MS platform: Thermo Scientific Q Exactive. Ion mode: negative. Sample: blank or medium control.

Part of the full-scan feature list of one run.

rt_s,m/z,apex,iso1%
252,80.012,2.8e4,-
253,322.069,4.0e4,-
253,166.957,2.6e4,-
253,227.092,2.4e4,-
253,181.014,1.5e5,-
253,100.986,1.2e5,-
253,258.921,3.5e4,-
253,178.973,2.5e4,-
254,144.975,1.1e5,-
254,120.067,6.3e4,-
254,154.947,5.5e4,-
254,196.994,5.0e4,-
254,276.931,5.0e4,-
254,208.985,3.7e4,-
254,132.030,3.2e4,-
254,284.015,3.0e4,-
254,149.045,3.0e4,-
254,122.994,2.8e4,-
254,313.931,2.7e4,-
254,254.961,2.3e4,-
254,173.957,2.3e4,-
254,336.898,2.2e4,-
254,194.906,1.2e5,-
254,215.129,4.9e4,-
254,105.019,4.9e4,-
254,194.940,2.5e4,-
254,257.935,2.1e4,-
254,255.124,1.9e4,-
255,117.929,4.5e4,-
255,179.035,3.9e4,-
255,232.979,2.8e4,-
255,160.061,2.1e4,-
256,231.124,2.2e4,-
256,249.026,2.1e4,-
256,245.103,2.0e4,-
256,236.953,4.6e4,-
256,189.077,2.2e4,-
256,298.913,2.1e4,-
256,217.108,2.0e4,-
257,85.974,7.2e4,-
257,76.970,6.1e4,-
257,201.113,5.8e4,-
257,297.153,5.5e4,-
257,339.927,4.0e4,-
257,146.063,3.5e4,-
257,188.905,3.2e4,-
257,78.959,3.0e4,-
257,243.124,2.7e4,-
258,187.097,9.0e4,-
258,278.000,8.1e4,-
258,91.030,4.0e4,-
258,343.899,3.6e4,-
258,154.966,3.3e4,-
258,83.033,2.6e4,-
258,135.971,2.3e4,-
259,118.993,1.6e5,-
259,165.019,1.5e5,-
259,86.997,8.6e4,-
259,85.974,7.8e4,-
261,119.077,1.5e5,-
261,85.974,7.2e4,-
261,357.938,4.4e4,-
261,110.976,2.2e4,-
262,339.200,3.8e4,-
262,326.208,2.2e4,-
262,352.213,2.2e4,-
262,186.113,2.0e4,-
262,118.918,1.2e5,-
262,86.025,9.9e4,-
262,396.348,4.6e4,-
262,96.960,3.6e4,-
262,116.007,3.6e4,-
262,431.393,3.2e4,-
262,208.083,2.3e4,-
263,159.009,4.4e4,-
263,144.111,3.6e4,-
263,273.134,2.0e4,-
264,141.070,6.2e4,-
264,135.945,3.5e4,-
264,93.021,2.8e4,-
264,107.036,2.8e4,-
264,225.150,2.1e4,-
264,165.041,9.1e4,-
264,241.108,2.3e4,-
265,140.964,5.9e4,-
265,147.066,2.1e4,-
267,119.076,1.4e5,-
267,121.014,3.7e4,-
267,219.175,2.8e4,-
267,197.129,2.4e4,-
267,213.113,2.2e4,-
267,134.973,5.2e4,-
267,228.205,3.1e4,-
267,202.999,2.5e4,-
267,227.129,2.4e4,-
267,181.035,2.2e4,-
268,118.993,1.5e5,-
268,156.998,1.1e5,-
268,140.963,6.8e4,-
268,146.909,5.3e4,-
268,197.049,4.6e4,-
268,257.240,3.3e4,-
268,154.940,2.5e4,-
269,356.171,5.0e4,-
269,81.046,4.6e4,-
269,177.056,2.1e4,-
269,326.188,2.1e4,-
269,270.171,2.0e4,-
269,208.098,2.0e4,-
269,255.102,2.0e4,-
270,265.148,2.8e4,-
270,312.172,2.7e4,-
270,265.181,2.5e4,-
270,311.295,2.3e4,-
270,145.041,2.1e4,-
270,74.033,3.6e4,-
270,303.997,2.6e4,-
270,129.031,2.0e4,-
271,118.994,1.3e5,-
271,85.974,6.5e4,-
271,140.964,5.9e4,-
271,91.030,3.4e4,-
271,86.025,6.8e4,-
271,105.955,4.1e4,-
271,125.097,2.7e4,-
271,144.965,2.4e4,-
271,239.092,2.3e4,-
271,254.176,2.2e4,-
271,286.974,2.1e4,-
272,119.077,1.6e5,-
272,141.071,6.8e4,-
272,161.914,5.7e4,-
272,106.025,4.7e4,-
272,329.183,2.1e4,-
273,147.023,5.0e4,-
273,155.064,2.3e4,-
273,286.202,2.3e4,-
273,193.108,2.1e4,-
273,158.072,2.0e4,-
273,159.939,3.3e4,-
273,180.926,3.2e4,-
273,195.077,2.2e4,-
273,155.108,1.9e4,-
274,165.041,8.9e4,-
274,156.005,7.0e4,-
274,217.878,3.3e4,-
274,92.011,2.2e4,-
275,245.903,4.9e4,-
275,171.930,2.6e4,-
275,91.030,4.3e4,-
275,197.906,4.0e4,-
275,208.098,2.1e4,-
276,119.947,1.3e5,-
276,85.974,7.0e4,-
276,167.038,3.4e4,-
277,247.892,1.3e5,-
277,139.076,2.3e4,-
278,165.041,8.9e4,-
278,241.899,6.9e4,-
278,246.895,3.9e4,-
278,198.904,3.2e4,-
278,247.899,2.4e4,-
278,240.059,2.3e4,-
278,119.050,2.0e4,-
278,116.080,2.9e4,-
278,253.217,2.5e4,-
279,160.935,5.3e4,-
279,139.023,3.0e4,-
279,147.023,5.1e4,-
279,334.933,2.4e4,-
280,249.892,3.9e4,-
280,286.974,2.4e4,-
280,197.082,2.3e4,-
282,118.993,1.5e5,-
282,204.924,3.4e4,-
282,181.025,2.2e4,-
282,207.139,2.1e4,-
282,146.046,2.0e4,-
283,188.905,1.9e4,-
284,140.963,7.9e4,-
285,216.877,2.4e4,-
285,141.067,2.0e4,-
285,118.994,1.5e5,-
285,172.142,3.6e4,-
285,146.021,2.7e4,-
285,197.129,2.4e4,-
286,268.904,3.0e4,-
286,240.059,2.3e4,-
287,119.077,1.6e5,-
287,86.025,5.5e4,-
287,147.023,5.3e4,-
287,186.104,3.1e4,-
287,180.030,2.8e4,-
287,198.965,2.3e4,-
287,292.923,6.3e4,-
287,225.911,3.6e4,-
287,228.969,2.3e4,-
287,330.032,2.0e4,-
288,118.993,1.5e5,-
288,165.041,9.0e4,-
